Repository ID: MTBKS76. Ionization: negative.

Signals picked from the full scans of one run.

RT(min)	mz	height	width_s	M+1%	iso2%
28.69	627.194	1.5e3	14	-	-
28.73	533.189	1.2e4	16	22	-
28.73	568.074	6.3e3	1097	-	-
28.73	756.275	1.6e3	14	-	-
28.76	707.154	2.1e3	16	-	-
28.76	490.173	1.6e3	23	-	-
28.80	581.152	1.3e4	16	60	-
28.80	1163.315	8.8e3	12	50	22
28.80	1286.603	3.9e3	19	60	-
28.80	615.146	3.0e3	12	-	-
28.80	691.137	2.3e3	7	58	-
28.80	604.156	2.1e3	10	-	-
28.80	592.144	1.7e3	12	-	-
28.85	595.204	5.5e3	14	-	-
28.85	432.224	4.9e3	22	-	-
28.85	591.059	1.7e3	85	-	-
28.85	407.193	1.6e3	16	-	-
28.85	776.289	1.5e3	12	-	-
28.93	769.831	1.2e4	12	70	-
28.93	570.070	4.4e3	517	-	-
28.93	222.956	4.0e3	116	-	-
28.93	710.266	4.0e3	16	36	-
28.93	1334.620	3.9e3	26	-	-
28.93	361.151	1.9e3	15	-	-
28.93	723.301	1.9e3	18	-	-
28.96	207.060	4.8e3	181	-	-
28.96	694.804	3.9e3	26	68	-
28.96	728.276	1.8e3	18	-	-
28.96	668.254	1.7e3	165	-	-
29.00	660.400	1.3e4	1120	-	-
29.00	727.384	6.4e3	542	-	-
29.00	765.773	3.7e3	10	-	-
29.00	944.321	3.1e3	509	-	-
29.00	909.245	2.0e3	18	-	-
29.00	866.302	2.0e3	12	-	-
29.00	1100.685	1.9e3	12	-	-
29.03	687.796	6.2e3	10	53	-
29.03	546.048	2.5e3	15	-	-
29.03	1331.599	2.3e3	17	-	-
29.06	1486.548	1.1e4	10	90	-
29.06	1314.088	9.9e3	10	-	-
29.09	943.318	9.7e3	490	-	-
29.09	714.794	3.2e3	10	-	-
29.16	417.177	5.8e3	10	-	-
29.18	1378.077	3.1e3	15	-	-
29.22	853.313	6.8e3	27	-	-
29.22	373.186	4.8e3	15	-	-
29.22	853.761	2.7e3	11	-	-
29.25	1330.603	1.1e4	9	-	-
29.25	722.796	1.1e4	9	69	-
29.25	775.785	1.0e4	9	75	-
29.25	1311.068	7.8e3	20	-	-
29.25	1413.595	7.7e3	9	-	-
29.25	865.300	7.4e3	95	-	-
29.25	1357.599	6.6e3	15	91	-
29.25	681.804	6.6e3	9	-	-
29.25	680.270	3.4e3	11	-	-
29.28	1412.082	5.0e3	9	244	-
29.31	694.802	1.2e4	11	76	-
29.31	1417.082	5.3e3	19	-	-
29.31	1325.598	4.7e3	11	-	-
29.31	697.214	4.6e3	203	-	-
29.37	649.368	3.5e3	531	-	-
29.37	460.872	3.3e3	9	-	-
29.40	833.359	5.7e3	98	-	-
29.40	1384.089	5.7e3	20	-	-
29.43	1373.557	1.0e4	35	-	-
29.43	444.166	4.6e3	10	-	-
29.46	1386.597	4.9e3	31	-	-
29.46	1396.563	4.4e3	18	-	-
29.49	645.151	7.2e3	33	-	-
29.49	1376.511	6.3e3	18	-	-
29.49	1328.570	6.3e3	7	-	-
29.49	697.756	5.4e3	24	-	-
29.52	696.286	9.9e3	11	-	-
29.52	686.786	7.0e3	24	-	-
29.55	539.174	7.3e3	31	-	-
29.55	701.810	6.5e3	38	-	-
29.55	944.315	4.3e3	12	-	-
29.58	581.151	7.0e3	7	-	-
29.58	824.866	5.0e3	10	-	-
29.58	590.054	3.8e3	12	-	-
29.61	768.780	1.0e4	9	-	-
29.61	1400.563	5.3e3	14	-	-
29.61	747.787	4.6e3	7	-	-
29.64	1367.572	5.7e3	7	-	-
29.64	1358.630	4.8e3	16	-	-
29.67	1384.089	1.3e4	15	-	-
29.69	1337.107	1.4e4	9	-	-
29.69	1315.726	1.1e4	14	-	-
29.71	1357.081	7.8e3	21	-	-
29.71	1377.515	6.4e3	21	-	-
29.74	1374.559	1.4e4	35	-	-
29.74	1405.093	1.3e4	9	-	-
29.74	691.296	9.0e3	48	-	-
29.74	1314.345	8.3e3	12	-	-
29.74	769.282	5.6e3	19	-	-
29.76	339.899	1.1e4	17	-	-
29.79	1396.578	1.4e4	11	99	-
29.79	1319.604	1.3e4	14	-	-
29.84	1308.563	1.3e4	11	-	-
29.84	1367.568	6.4e3	7	-	-
29.93	1152.546	1.2e4	12	-	-
29.93	162.954	4.3e3	32	-	-
29.96	160.957	6.8e3	62	-	-
29.96	1050.296	2.2e3	7	-	-
29.96	287.953	1.6e3	128	-	-
30.00	587.237	2.0e3	15	-	-
30.09	677.175	1.1e4	17	35	-
30.09	567.210	6.0e3	17	34	-
30.09	1328.587	4.7e3	13	55	30
30.09	853.320	2.8e3	18	-	-
30.09	686.791	2.5e3	11	65	-
30.09	521.204	2.3e3	17	-	-
30.13	1284.593	1.2e4	13	59	21
30.13	838.328	2.6e3	18	-	-
30.13	416.908	2.3e3	405	-	-
30.13	664.795	1.8e3	10	-	-
30.13	883.330	1.5e3	13	-	-
30.18	429.178	3.5e3	18	-	-
30.18	686.189	3.3e3	15	-	-
30.18	688.185	1.6e3	20	-	-
30.22	618.201	1.1e4	15	27	56
30.22	512.224	9.0e3	15	25	-
30.22	415.198	6.4e3	18	20	-
30.22	398.231	4.2e3	15	-	-
30.22	434.207	3.8e3	15	-	-
30.22	747.342	3.4e3	15	40	-
30.22	1180.543	3.3e3	12	-	-
30.22	615.299	2.6e3	18	32	-
30.22	580.212	2.3e3	15	-	-
30.22	222.119	1.9e3	13	-	-
30.22	915.355	1.8e3	10	-	-
30.26	266.188	1.3e4	18	15	-
30.26	312.193	8.4e3	15	15	-
30.26	364.086	5.6e3	15	-	-
30.26	1168.546	4.6e3	40	59	-
30.26	869.350	4.5e3	15	48	-
30.26	486.158	4.5e3	15	-	-
30.26	410.034	4.0e3	18	-	-
30.26	380.181	3.7e3	15	-	-
30.26	366.084	3.4e3	20	-	-
30.26	408.036	3.1e3	18	-	-
30.26	488.155	2.7e3	15	-	-
30.26	485.225	2.0e3	20	-	-
30.30	1220.538	2.7e3	10	47	-
30.30	417.177	2.2e3	23	-	-
30.30	373.187	2.1e3	20	-	-
30.34	329.700	1.8e3	401	-	-
30.34	829.324	1.6e3	43	-	-
30.38	474.178	5.8e3	15	24	-
30.38	641.211	3.8e3	15	30	-
30.38	520.184	2.9e3	18	-	-
30.42	557.194	2.2e3	13	-	-
30.42	514.230	1.5e3	20	-	-
30.47	671.220	1.8e3	10	-	-
30.51	855.334	7.4e3	23	53	16
30.51	635.222	1.9e3	21	43	-
30.51	566.224	1.7e3	29	-	-
30.56	498.236	8.6e3	29	-	-
30.56	1084.517	3.3e3	16	72	63
30.56	619.132	2.4e3	44	-	-
30.56	1011.307	1.6e3	16	-	-
30.59	1162.533	9.6e3	18	61	17
30.59	1268.512	2.7e3	18	79	108
30.59	1147.321	2.2e3	13	27	-
30.59	1048.539	1.9e3	16	-	-
30.59	547.275	1.6e3	16	-	-
30.68	1345.638	5.2e3	13	58	-
30.68	442.927	2.2e3	403	-	-
30.73	499.239	2.2e3	33	-	-
30.78	1092.529	2.0e3	26	64	-
30.82	1342.639	2.6e3	11	-	-
30.82	1284.596	2.2e3	16	101	-
30.82	1138.535	2.1e3	11	-	-
30.90	1162.535	8.9e3	13	61	-
30.90	1268.512	3.0e3	13	77	90
30.90	479.161	2.2e3	19	-	-
30.90	1085.522	1.8e3	13	-	-
31.00	350.099	1.6e3	143	-	-
31.04	662.170	4.8e3	21	80	-
31.04	1078.552	2.8e3	13	51	-
31.04	502.268	2.1e3	21	-	-
31.08	619.133	8.5e3	16	27	-
31.08	855.336	7.9e3	31	41	-
31.08	503.179	7.4e3	18	26	-
31.08	565.195	2.7e3	46	31	-
31.13	949.471	4.3e3	15	52	-
31.13	357.071	3.7e3	28	-	-
31.13	683.222	2.3e3	16	-	-
31.13	579.175	1.5e3	13	-	-
31.13	365.183	1.5e3	17	-	-
31.17	245.093	1.4e4	26	10	-
31.17	289.083	1.0e4	26	14	-
31.17	531.036	3.2e3	31	-	-
31.17	638.196	2.9e3	26	36	-
31.17	661.180	2.8e3	44	-	-
31.17	311.066	2.3e3	26	-	-
31.17	659.204	2.3e3	12	-	-
31.17	509.054	2.3e3	26	-	-
